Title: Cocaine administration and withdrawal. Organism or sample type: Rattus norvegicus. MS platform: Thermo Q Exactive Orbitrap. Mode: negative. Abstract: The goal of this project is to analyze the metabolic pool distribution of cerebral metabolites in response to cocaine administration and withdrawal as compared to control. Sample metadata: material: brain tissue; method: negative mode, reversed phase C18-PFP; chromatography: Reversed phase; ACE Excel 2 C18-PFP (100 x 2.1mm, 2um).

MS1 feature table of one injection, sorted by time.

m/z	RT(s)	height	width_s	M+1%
752.9	41	4.2e4	2	-
349.1	41	4.2e4	2	-
546.9	41	4.0e4	4	-
369.0	41	3.3e4	4	-
568.9	41	2.5e4	2	-
407.0	41	2.5e4	5	-
736.9	41	2.3e4	2	-
842.6	41	1.8e4	1	-
730.2	41	1.4e4	4	-
121.0	41	1.4e4	2	-
470.3	41	1.2e4	2	-
692.1	42	3.0e4	3	-
866.4	42	3.0e4	2	-
920.8	42	2.8e4	4	-
746.3	42	2.6e4	3	-
562.9	42	2.5e4	2	-
705.1	42	2.0e4	7	-
723.9	42	5.8e3	2	-
692.7	42	4.4e4	2	-
844.1	42	4.4e4	1	-
888.8	42	4.0e4	4	-
689.0	42	2.3e4	7	-
720.9	42	2.1e4	6	-
542.9	42	1.3e4	6	-
676.5	43	3.3e4	2	-
516.3	43	1.9e4	3	-
531.0	43	1.9e4	4	-
96.1	43	7.7e3	2	-
183.0	43	4.5e4	2	-
670.0	43	3.6e4	3	-
221.1	43	3.3e4	3	-
321.9	43	3.2e4	3	-
247.0	43	2.3e4	2	19
423.2	43	1.4e4	3	-
723.0	43	1.3e4	2	-
490.9	43	7.5e3	2	-
499.1	43	6.3e3	3	-
281.0	43	2.7e4	3	-
523.1	43	1.5e4	2	-
97.0	43	9.0e3	11	-
